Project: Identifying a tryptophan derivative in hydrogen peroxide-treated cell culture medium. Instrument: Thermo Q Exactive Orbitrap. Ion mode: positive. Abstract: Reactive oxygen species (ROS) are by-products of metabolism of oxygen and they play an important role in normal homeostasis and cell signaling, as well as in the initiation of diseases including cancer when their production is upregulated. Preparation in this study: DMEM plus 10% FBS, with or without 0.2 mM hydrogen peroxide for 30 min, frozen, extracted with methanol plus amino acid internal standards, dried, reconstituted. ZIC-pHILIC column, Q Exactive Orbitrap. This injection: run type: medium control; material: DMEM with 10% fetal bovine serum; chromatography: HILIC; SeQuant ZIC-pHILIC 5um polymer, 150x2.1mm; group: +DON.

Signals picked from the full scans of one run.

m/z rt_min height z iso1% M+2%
399.250 2.76 2.1e5 - - -
174.169 2.76 1.8e5 - - -
338.454 2.76 1.2e5 - - -
404.336 2.76 1.1e5 - - -
616.462 2.76 1.1e5 - - -
208.169 2.76 7.0e4 - - -
296.294 2.79 1.7e5 - - -
565.314 2.79 1.7e5 - - -
766.594 2.79 1.6e5 - - -
384.252 2.79 1.5e5 - - -
252.672 2.79 1.2e5 - - -
375.242 2.79 1.1e5 - - -
396.310 2.79 1.0e5 - - -
449.148 2.79 1.0e5 - - -
361.227 2.79 1.0e5 - - -
429.289 2.79 9.6e4 - - -
356.351 2.79 8.6e4 - - -
512.414 2.79 8.4e4 - - -
132.081 2.79 8.3e4 - - -
468.388 2.79 8.1e4 - - -
358.309 2.79 7.8e4 - - -
420.310 2.79 7.7e4 - - -
264.671 2.79 7.4e4 - - -
214.159 2.79 6.7e4 - - -
368.315 2.79 6.1e4 - - -
340.284 2.82 2.7e5 - - -
701.557 2.82 2.6e5 1 43 -
434.383 2.82 2.6e5 - - -
279.158 2.82 2.5e5 - - -
271.226 2.82 2.4e5 - - -
273.224 2.82 2.4e5 - - -
320.257 2.82 2.3e5 - - -
129.055 2.82 2.3e5 - - -
401.340 2.82 2.0e5 - - -
322.200 2.82 2.0e5 - - -
368.152 2.82 1.7e5 - - -
436.398 2.82 1.7e5 - - -
316.284 2.82 1.7e5 - - -
391.340 2.82 1.6e5 - - -
294.278 2.82 1.5e5 - - -
327.007 2.82 1.4e5 - - -
241.179 2.82 1.3e5 - - -
386.195 2.82 1.2e5 - - -
558.420 2.82 1.2e5 - - -
430.284 2.82 1.2e5 - - -
342.299 2.82 1.1e5 - - -
257.266 2.82 1.0e5 - - -
338.227 2.82 1.0e5 - - -
346.273 2.82 9.6e4 - - -
341.315 2.82 8.9e4 - - -
281.247 2.82 8.9e4 - - -
324.289 2.82 8.8e4 - - -
364.283 2.82 8.5e4 - - -
315.173 2.82 8.1e4 - - -
422.177 2.82 8.0e4 - - -
446.315 2.82 8.0e4 - - -
785.650 2.82 7.7e4 - - -
374.195 2.82 7.3e4 - - -
147.065 2.85 2.2e5 - - -
305.174 2.85 2.0e5 - - -
500.378 2.85 2.0e5 - - -
277.215 2.85 1.9e5 - - -
295.190 2.85 1.8e5 - - -
330.263 2.85 1.4e5 - - -
300.383 2.85 1.2e5 - - -
322.273 2.85 9.1e4 - - -
343.295 2.85 8.9e4 - - -
399.357 2.85 8.8e4 - - -
382.309 2.85 8.7e4 - - -
417.356 2.85 8.6e4 - - -
357.169 2.85 6.5e4 - - -
286.237 2.89 2.8e5 - - -
326.210 2.89 2.7e5 1 26 51
297.242 2.89 2.3e5 - - -
369.169 2.89 2.3e5 - - -
277.179 2.89 2.2e5 - - -
111.044 2.89 1.8e5 - - -
286.273 2.89 1.7e5 - - -
221.117 2.89 1.7e5 - - -
237.111 2.89 1.6e5 - - -
326.195 2.89 1.5e5 - - -
512.242 2.89 1.4e5 - - -
359.163 2.89 1.4e5 - - -
313.236 2.89 1.3e5 - - -
292.263 2.89 1.3e5 - - -
276.216 2.89 1.3e5 - - -
314.268 2.89 1.2e5 - - -
329.004 2.89 1.2e5 - - -
349.226 2.89 1.2e5 - - -
191.143 2.89 1.1e5 - - -
379.237 2.89 1.1e5 - - -
314.247 2.89 1.1e5 - - -
288.252 2.89 1.1e5 - - -
93.070 2.89 1.0e5 - - -
134.096 2.89 1.0e5 - - -
86.619 2.89 9.4e4 - - -
312.231 2.89 9.2e4 - - -
355.216 2.89 9.1e4 - - -
309.169 2.89 9.1e4 - - -
343.198 2.89 8.8e4 - - -
460.268 2.89 8.4e4 - - -
380.336 2.89 8.0e4 - - -
321.169 2.89 7.6e4 - - -
534.253 2.89 7.3e4 - - -
394.146 2.91 2.8e5 - - -
413.175 2.91 2.8e5 - - -
91.055 2.91 2.5e5 - - -
302.232 2.91 2.3e5 - - -
429.206 2.91 2.0e5 - - -
239.127 2.91 1.6e5 - - -
304.262 2.91 1.4e5 - - -
385.298 2.91 1.4e5 - - -
281.101 2.91 1.4e5 - - -
507.183 2.91 1.4e5 - - -
345.232 2.91 1.3e5 - - -
485.357 2.91 1.3e5 - - -
246.097 2.91 1.2e5 - - -
293.210 2.91 1.2e5 - - -
345.195 2.91 1.2e5 - - -
296.257 2.91 1.2e5 - - -
98.888 2.91 1.1e5 - - -
200.117 2.91 1.1e5 - - -
161.096 2.91 1.0e5 - - -
380.190 2.91 1.0e5 - - -
675.542 2.91 9.9e4 - - -
311.221 2.91 9.9e4 - - -
236.112 2.91 9.7e4 - - -
399.227 2.91 9.0e4 - - -
195.065 2.91 8.9e4 - - -
253.215 2.91 8.6e4 - - -
787.667 2.91 8.6e4 - - -
359.211 2.91 8.5e4 - - -
412.179 2.91 8.4e4 - - -
228.232 2.91 8.2e4 - - -
318.190 2.91 8.0e4 - - -
364.190 2.91 7.9e4 - - -
315.195 2.91 7.6e4 - - -
325.200 2.91 6.7e4 - - -
210.134 2.95 2.5e5 - - -
119.049 2.95 2.1e5 - - -
269.210 2.95 1.9e5 - - -
409.161 2.95 1.5e5 - - -
235.132 2.95 1.4e5 - - -
315.252 2.95 1.1e5 - - -
262.143 2.95 9.3e4 - - -
263.236 2.95 6.7e4 - - -
209.059 2.97 2.4e5 - - -
241.085 2.97 2.3e5 - - -
249.111 2.97 1.3e5 - - -
225.148 2.97 1.2e5 - - -
294.242 2.97 1.1e5 - - -
285.205 2.97 9.9e4 - - -
300.063 2.97 9.0e4 - - -
249.170 2.97 7.9e4 - - -
213.148 2.97 7.3e4 - - -
251.200 2.97 6.4e4 - - -
283.190 2.97 6.1e4 - - -
538.386 2.97 6.0e4 - - -
330.115 3.00 2.0e5 - - -
194.140 3.00 1.9e5 - - -
272.127 3.00 1.8e5 - - -
246.148 3.00 1.7e5 - - -
278.247 3.00 1.7e5 - - -
177.113 3.00 1.6e5 - - -
367.268 3.00 1.5e5 - - -
211.169 3.00 1.2e5 - - -
270.184 3.00 1.1e5 - - -
233.193 3.00 1.1e5 - - -
193.158 3.00 8.4e4 - - -
195.137 3.00 8.3e4 - - -
269.174 3.00 7.8e4 - - -
287.221 3.00 7.3e4 - - -
283.132 3.00 7.2e4 - - -
256.226 3.00 7.1e4 - - -
520.339 3.00 6.4e4 - - -
293.164 3.00 6.0e4 - - -
253.179 3.00 5.9e4 - - -
304.247 3.00 5.3e4 - - -
272.185 3.02 1.8e5 - - -
544.338 3.02 1.8e5 - - -
328.153 3.02 1.7e5 - - -
267.185 3.02 1.5e5 - - -
95.086 3.02 1.4e5 - - -
267.061 3.02 1.2e5 - - -
218.066 3.02 1.1e5 - - -
244.226 3.02 9.8e4 - - -
327.336 3.02 9.8e4 - - -
200.200 3.02 9.6e4 - - -
400.341 3.02 8.7e4 - - -
86.599 3.02 8.3e4 - - -
181.122 3.02 8.2e4 - - -
197.153 3.02 7.8e4 - - -
385.987 3.02 7.7e4 - - -
274.164 3.02 6.9e4 - - -
361.985 3.02 6.8e4 - - -
291.185 3.02 6.7e4 - - -
570.355 3.02 6.1e4 - - -
254.211 3.02 6.0e4 - - -
426.357 3.02 5.9e4 - - -
568.338 3.02 5.9e4 - - -
